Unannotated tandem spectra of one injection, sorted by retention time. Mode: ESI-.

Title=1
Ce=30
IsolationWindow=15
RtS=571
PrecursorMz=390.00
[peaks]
87.007 (100%)  57.033 (99%)  325.184 (96%)  146.960 (68%)
112.984 (56%)  97.064 (45%)  341.255 (43%)  369.250 (43%)
181.003 (42%)  208.996 (42%)  264.900 (42%)  130.982 (41%)
174.955 (39%)  61.987 (37%)  95.049 (36%)  59.012 (36%)
83.049 (33%)  236.906 (32%)  113.059 (30%)  73.028 (30%)
143.070 (29%)  118.965 (29%)  210.959 (27%)  234.945 (24%)
99.044 (23%)  139.076 (23%)  160.976 (23%)  339.239 (22%)
102.987 (22%)  85.839 (22%)  96.959 (20%)  280.949 (19%)
110.764 (19%)  111.080 (19%)  169.084 (18%)  246.962 (17%)

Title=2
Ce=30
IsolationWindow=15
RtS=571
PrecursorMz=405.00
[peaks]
130.982 (100%)  146.960 (86%)  174.955 (72%)  57.033 (57%)
87.007 (51%)  158.978 (41%)  97.064 (32%)  132.980 (31%)
102.987 (29%)  160.976 (27%)  59.012 (27%)  113.060 (22%)
339.202 (21%)  164.926 (19%)  274.955 (18%)  83.049 (18%)
136.931 (18%)  95.049 (16%)  278.916 (16%)  99.044 (14%)
131.984 (13%)  104.984 (13%)  118.965 (13%)  399.330 (13%)
96.958 (12%)  117.003 (12%)  73.028 (12%)  288.935 (11%)
246.962 (10%)  148.584 (9%)  259.117 (9%)  100.071 (9%)
69.421 (9%)  96.257 (9%)  55.553 (9%)  68.156 (9%)

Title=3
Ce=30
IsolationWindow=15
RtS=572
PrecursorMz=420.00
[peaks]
146.960 (100%)  174.955 (93%)  130.982 (24%)  276.919 (18%)
132.980 (18%)  158.977 (16%)  57.033 (16%)  160.975 (15%)
87.007 (14%)  288.936 (13%)  97.064 (13%)  118.965 (10%)
164.926 (10%)  248.924 (9%)  59.012 (9%)  194.982 (8%)
148.956 (7%)  389.256 (7%)  73.028 (6%)  111.044 (6%)
131.983 (6%)  304.915 (5%)  266.933 (5%)  222.976 (5%)
220.928 (5%)  419.302 (5%)  290.934 (5%)  143.070 (4%)
83.049 (4%)  136.931 (4%)  71.012 (4%)  120.961 (4%)
402.230 (4%)  220.831 (4%)  99.044 (4%)  189.479 (4%)

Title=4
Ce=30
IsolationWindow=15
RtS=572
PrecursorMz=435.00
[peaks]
174.955 (100%)  146.960 (96%)  304.914 (29%)  164.926 (10%)
57.033 (10%)  87.007 (9%)  208.997 (9%)  160.976 (8%)
118.965 (8%)  59.012 (6%)  97.064 (5%)  136.931 (5%)
264.901 (5%)  132.980 (5%)  266.935 (5%)  158.978 (5%)
338.956 (4%)  130.982 (4%)  310.925 (4%)  175.959 (4%)
340.913 (4%)  102.956 (4%)  324.939 (4%)  234.944 (4%)
99.044 (3%)  73.028 (3%)  236.992 (3%)  238.937 (3%)
296.946 (3%)

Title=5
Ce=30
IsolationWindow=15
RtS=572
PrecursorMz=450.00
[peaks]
174.955 (100%)  146.960 (77%)  57.033 (29%)  87.007 (27%)
112.984 (26%)  338.954 (19%)  97.064 (15%)  234.944 (15%)
59.012 (14%)  113.060 (13%)  130.982 (12%)  194.981 (12%)
83.049 (11%)  143.070 (10%)  73.028 (9%)  118.965 (8%)
296.942 (8%)  208.997 (8%)  354.930 (8%)  224.974 (7%)
310.960 (7%)  71.012 (7%)  264.900 (7%)  242.943 (7%)
180.967 (7%)  95.049 (6%)  132.979 (6%)  248.959 (6%)
118.705 (6%)  404.905 (6%)  85.028 (6%)  99.044 (6%)
245.619 (6%)  195.548 (5%)  61.987 (5%)  282.906 (5%)

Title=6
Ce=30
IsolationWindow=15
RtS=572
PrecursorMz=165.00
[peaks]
68.994 (100%)  130.982 (27%)  102.987 (24%)  132.980 (7%)
131.983 (5%)  104.985 (4%)  103.988 (4%)

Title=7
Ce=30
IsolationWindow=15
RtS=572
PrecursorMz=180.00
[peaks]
146.960 (100%)  118.965 (59%)  174.955 (6%)  168.962 (5%)

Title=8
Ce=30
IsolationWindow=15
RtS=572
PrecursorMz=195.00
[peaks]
168.962 (100%)  152.967 (32%)  182.977 (30%)  61.987 (30%)
154.946 (28%)  166.983 (19%)  155.106 (19%)  57.033 (15%)
139.111 (15%)  123.011 (15%)  160.976 (13%)  186.972 (13%)
87.007 (12%)  108.995 (12%)  115.919 (10%)  169.963 (9%)
129.054 (9%)  59.012 (8%)  125.096 (8%)  191.107 (7%)
195.139 (6%)  83.049 (5%)  135.080 (5%)  195.103 (5%)
118.965 (5%)  73.028 (5%)  165.004 (5%)  90.932 (5%)
153.091 (4%)  111.080 (4%)  113.059 (4%)  150.991 (4%)
97.064 (4%)  167.982 (4%)  183.978 (4%)  135.044 (4%)

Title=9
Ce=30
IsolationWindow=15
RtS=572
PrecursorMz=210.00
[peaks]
182.978 (100%)  168.962 (68%)  197.991 (27%)  144.008 (18%)
196.994 (13%)  183.978 (12%)  184.974 (10%)  200.988 (9%)
169.961 (9%)  204.029 (9%)  207.011 (7%)  120.954 (6%)
170.958 (6%)  207.139 (5%)  57.033 (5%)  87.007 (4%)
148.949 (4%)  93.033 (4%)  186.973 (4%)  97.064 (4%)
138.951 (3%)

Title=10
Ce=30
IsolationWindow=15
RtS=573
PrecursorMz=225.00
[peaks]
196.993 (100%)  130.982 (29%)  166.983 (21%)  152.967 (21%)
158.977 (16%)  197.994 (12%)  132.980 (10%)  102.987 (9%)
146.960 (8%)  194.981 (8%)  198.990 (7%)  180.965 (6%)
160.975 (5%)  164.967 (4%)  131.983 (4%)  118.965 (3%)
87.007 (3%)

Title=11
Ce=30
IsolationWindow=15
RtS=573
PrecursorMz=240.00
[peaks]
146.960 (100%)  174.955 (65%)  118.965 (20%)  208.996 (18%)
181.001 (12%)  87.007 (12%)  150.991 (11%)  132.980 (7%)
102.955 (4%)  57.033 (4%)  210.992 (3%)  209.997 (3%)
59.012 (3%)

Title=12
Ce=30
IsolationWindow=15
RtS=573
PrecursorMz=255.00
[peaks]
255.232 (100%)  130.982 (11%)  102.987 (8%)  112.984 (6%)
87.007 (5%)  117.003 (5%)  255.197 (4%)  158.977 (4%)
59.012 (3%)  120.953 (3%)

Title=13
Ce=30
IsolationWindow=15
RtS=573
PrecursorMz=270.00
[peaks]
130.982 (100%)  158.977 (52%)  96.959 (47%)  102.987 (33%)
265.147 (31%)  146.960 (23%)  132.980 (22%)  134.036 (19%)
87.007 (15%)  131.983 (13%)  174.954 (12%)  160.974 (11%)
127.111 (11%)  269.245 (11%)  57.033 (11%)  269.212 (10%)
104.984 (9%)  120.953 (9%)  97.064 (9%)  159.979 (9%)
121.028 (8%)  59.012 (7%)  117.003 (7%)  122.951 (6%)
73.028 (6%)  148.948 (6%)  118.965 (6%)  266.152 (5%)
103.988 (4%)  61.987 (4%)  111.080 (4%)  89.008 (4%)
147.008 (4%)  120.960 (4%)  114.987 (4%)  269.178 (3%)

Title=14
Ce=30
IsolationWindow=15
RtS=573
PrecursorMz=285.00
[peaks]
283.264 (100%)  146.960 (60%)  174.955 (51%)  130.982 (39%)
284.267 (23%)  158.977 (17%)  252.979 (14%)  118.965 (13%)
132.980 (12%)  224.984 (8%)  68.994 (8%)  102.987 (8%)
281.249 (7%)  80.979 (7%)  166.992 (6%)  160.975 (5%)
280.974 (5%)  104.983 (5%)  131.983 (5%)  136.931 (5%)
120.961 (4%)  194.980 (4%)  87.007 (4%)  276.919 (4%)
120.953 (4%)  96.959 (3%)  164.926 (3%)  61.987 (3%)
285.041 (3%)

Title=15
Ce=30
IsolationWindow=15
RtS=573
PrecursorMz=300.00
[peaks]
146.960 (100%)  174.955 (66%)  118.965 (15%)  297.152 (13%)
130.982 (9%)  183.011 (8%)  164.926 (7%)  136.931 (7%)
297.243 (6%)  132.980 (6%)  158.977 (5%)  108.020 (5%)
160.976 (5%)  96.959 (4%)  208.996 (4%)  102.956 (3%)
87.007 (3%)

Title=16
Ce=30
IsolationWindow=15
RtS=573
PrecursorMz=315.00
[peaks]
311.168 (100%)  183.011 (74%)  146.960 (59%)  174.955 (53%)
312.171 (23%)  112.984 (21%)  57.033 (11%)  118.965 (9%)
87.007 (8%)  313.165 (8%)  184.016 (8%)  99.044 (8%)
96.959 (8%)  150.953 (7%)  311.295 (6%)  61.987 (6%)
97.064 (5%)  178.948 (4%)  73.028 (4%)  59.012 (4%)
311.260 (3%)  95.049 (3%)  315.254 (3%)  79.956 (3%)

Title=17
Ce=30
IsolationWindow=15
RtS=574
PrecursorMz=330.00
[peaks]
325.184 (100%)  68.994 (66%)  183.011 (65%)  166.993 (38%)
326.187 (23%)  87.007 (11%)  57.033 (10%)  184.016 (8%)
327.180 (7%)  97.064 (6%)  95.049 (4%)  327.309 (4%)
99.044 (4%)  143.070 (4%)  329.161 (4%)  96.959 (4%)

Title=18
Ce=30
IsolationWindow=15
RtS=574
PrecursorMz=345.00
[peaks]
339.200 (100%)  183.011 (81%)  87.007 (23%)  146.960 (21%)
340.201 (20%)  130.983 (20%)  57.033 (16%)  339.291 (14%)
132.980 (14%)  59.012 (12%)  174.955 (11%)  184.016 (10%)
283.265 (9%)  343.304 (9%)  97.064 (8%)  118.965 (7%)
148.947 (7%)  117.003 (6%)  164.926 (6%)  242.957 (6%)
113.059 (6%)  194.980 (6%)  102.987 (6%)  96.959 (6%)
339.328 (6%)  120.961 (5%)  73.028 (5%)  310.925 (5%)
197.028 (5%)  99.044 (5%)  83.049 (5%)  136.931 (5%)
256.977 (5%)  185.008 (5%)  120.953 (5%)  71.012 (5%)

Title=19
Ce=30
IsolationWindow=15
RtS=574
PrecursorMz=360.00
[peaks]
146.960 (100%)  130.982 (89%)  158.977 (65%)  132.980 (50%)
174.955 (44%)  160.975 (41%)  194.980 (23%)  57.033 (20%)
208.997 (19%)  222.976 (16%)  87.007 (14%)  118.965 (14%)
338.956 (14%)  164.926 (14%)  97.065 (13%)  136.931 (13%)
59.012 (12%)  226.965 (12%)  180.966 (12%)  297.152 (11%)
96.959 (11%)  181.002 (11%)  234.944 (11%)  102.988 (10%)
220.928 (10%)  159.979 (9%)  214.947 (9%)  310.960 (9%)
288.936 (8%)  91.762 (8%)  73.028 (7%)  270.991 (7%)
99.044 (7%)  310.924 (7%)  131.984 (7%)  102.955 (7%)

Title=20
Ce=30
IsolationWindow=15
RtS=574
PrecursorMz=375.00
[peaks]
174.955 (100%)  146.960 (88%)  311.169 (7%)  87.007 (7%)
208.997 (7%)  242.943 (6%)  57.033 (6%)  304.914 (6%)
118.965 (6%)  97.065 (5%)  194.981 (5%)  164.926 (4%)
196.943 (4%)  136.931 (4%)  310.926 (4%)  113.060 (3%)
342.220 (3%)  102.955 (3%)  220.930 (3%)

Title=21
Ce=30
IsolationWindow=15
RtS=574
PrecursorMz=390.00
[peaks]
87.007 (100%)  57.033 (95%)  325.185 (92%)  146.960 (75%)
97.065 (64%)  174.955 (57%)  59.012 (53%)  208.997 (47%)
112.984 (47%)  236.906 (46%)  113.059 (45%)  73.028 (44%)
95.049 (41%)  369.247 (41%)  264.902 (38%)  234.944 (36%)
83.049 (34%)  283.264 (33%)  132.979 (32%)  99.043 (30%)
341.251 (29%)  143.070 (26%)  224.975 (26%)  130.982 (26%)
160.977 (25%)  227.029 (24%)  181.002 (24%)  222.943 (24%)
61.987 (24%)  340.919 (23%)  96.959 (23%)  260.939 (23%)
385.190 (22%)  118.965 (20%)  104.983 (19%)  338.956 (19%)

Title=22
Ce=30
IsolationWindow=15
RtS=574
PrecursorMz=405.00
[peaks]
146.960 (100%)  130.982 (98%)  174.955 (95%)  57.033 (79%)
158.978 (76%)  87.007 (64%)  274.956 (49%)  97.065 (47%)
113.059 (44%)  132.980 (40%)  339.201 (38%)  102.987 (35%)
59.012 (27%)  83.049 (26%)  160.975 (25%)  248.923 (22%)
95.049 (18%)  164.926 (16%)  118.965 (16%)  384.775 (15%)
204.952 (15%)  250.918 (14%)  307.107 (14%)  148.957 (14%)
73.028 (13%)  238.922 (13%)  99.044 (13%)  97.301 (13%)
236.547 (12%)  162.236 (12%)  57.142 (12%)  76.656 (11%)
50.068 (10%)  54.496 (10%)

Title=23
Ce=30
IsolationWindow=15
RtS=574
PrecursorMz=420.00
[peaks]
146.960 (100%)  174.955 (99%)  130.982 (35%)  132.980 (20%)
276.919 (20%)  158.977 (16%)  57.033 (15%)  288.937 (13%)
194.981 (12%)  160.976 (12%)  87.007 (12%)  97.064 (11%)
118.965 (11%)  59.012 (11%)  148.956 (10%)  136.931 (9%)
248.925 (8%)  164.926 (8%)  304.914 (8%)  99.044 (7%)
91.755 (6%)  102.987 (6%)  324.941 (6%)  113.060 (6%)
387.276 (6%)  222.977 (5%)  95.049 (5%)  83.049 (5%)
413.220 (4%)  419.304 (4%)  290.935 (4%)  79.955 (4%)
316.931 (4%)  229.850 (3%)  242.940 (3%)  95.817 (3%)

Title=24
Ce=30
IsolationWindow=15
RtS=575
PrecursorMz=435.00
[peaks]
174.955 (100%)  146.960 (92%)  304.914 (25%)  57.033 (11%)
164.927 (7%)  87.007 (7%)  118.965 (7%)  136.931 (6%)
97.064 (5%)  208.997 (5%)  160.976 (4%)  266.934 (4%)
264.900 (4%)  324.941 (4%)  310.926 (4%)  175.958 (4%)
340.918 (4%)  248.924 (4%)  403.270 (4%)  59.012 (4%)
158.977 (3%)  220.928 (3%)  181.001 (3%)  99.044 (3%)
132.981 (3%)

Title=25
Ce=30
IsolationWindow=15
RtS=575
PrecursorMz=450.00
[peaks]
174.955 (100%)  146.960 (80%)  234.944 (25%)  97.064 (23%)
112.984 (23%)  57.033 (22%)  338.955 (21%)  87.007 (19%)
354.932 (16%)  59.012 (14%)  61.987 (14%)  83.049 (14%)
242.943 (11%)  310.961 (11%)  118.965 (10%)  224.975 (10%)
252.954 (10%)  280.950 (10%)  99.044 (9%)  310.927 (9%)
73.028 (8%)  132.980 (8%)  150.954 (8%)  113.059 (8%)
222.944 (7%)  150.990 (7%)  324.941 (7%)  196.979 (7%)
71.049 (7%)  266.936 (7%)  220.928 (7%)  198.968 (7%)
157.888 (6%)  183.012 (6%)  257.942 (6%)  130.982 (6%)

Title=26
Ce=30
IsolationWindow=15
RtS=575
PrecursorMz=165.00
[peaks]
68.994 (100%)  130.982 (27%)  102.987 (24%)  132.980 (6%)
104.985 (5%)  131.983 (4%)  103.988 (3%)  86.992 (3%)

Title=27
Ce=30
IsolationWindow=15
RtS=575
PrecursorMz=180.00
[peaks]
146.960 (100%)  118.965 (59%)  174.955 (6%)  168.962 (5%)

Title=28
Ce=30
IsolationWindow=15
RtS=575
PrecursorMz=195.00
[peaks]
168.962 (100%)  61.987 (30%)  152.967 (28%)  154.946 (27%)
166.983 (22%)  182.977 (22%)  155.107 (16%)  160.976 (15%)
123.011 (13%)  108.995 (13%)  191.106 (12%)  139.111 (12%)
57.033 (12%)  169.962 (11%)  186.973 (10%)  87.007 (10%)
125.096 (8%)  129.054 (7%)  59.012 (7%)  115.919 (7%)
195.139 (7%)  150.991 (7%)  132.980 (6%)  163.950 (6%)
111.080 (6%)  177.903 (5%)  73.028 (5%)  83.049 (5%)
153.091 (5%)  109.065 (5%)  118.965 (5%)  111.044 (5%)
183.101 (5%)  97.065 (5%)  165.004 (4%)  135.080 (4%)

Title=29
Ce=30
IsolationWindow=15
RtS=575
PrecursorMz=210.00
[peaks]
182.978 (100%)  168.962 (69%)  197.991 (27%)  144.008 (22%)
183.978 (12%)  204.029 (10%)  196.993 (10%)  200.988 (10%)
184.973 (10%)  169.962 (8%)  207.011 (6%)  57.033 (6%)
120.953 (6%)  148.947 (5%)  170.958 (5%)  138.951 (4%)
186.973 (4%)  59.012 (4%)  125.096 (4%)  154.946 (3%)
73.028 (3%)  102.987 (3%)  93.033 (3%)

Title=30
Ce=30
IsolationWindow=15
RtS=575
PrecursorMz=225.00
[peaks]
196.993 (100%)  130.982 (27%)  152.967 (22%)  166.983 (18%)
158.977 (16%)  197.994 (13%)  132.980 (10%)  146.960 (8%)
198.990 (8%)  102.987 (8%)  194.981 (7%)  180.965 (6%)
160.975 (4%)  131.983 (4%)

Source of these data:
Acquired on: Thermo Q Exactive Orbitrap
Sample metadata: method: negative ion mode, C18 reversed phase; material: small molecule standard mixes; run type: standard; pulldowngroup: standards; chromatography: Reversed phase; Thermo Hypersil GOLD aQ C18 (100 x 2.1mm,1.9um); sample source: standards (STD)
Study: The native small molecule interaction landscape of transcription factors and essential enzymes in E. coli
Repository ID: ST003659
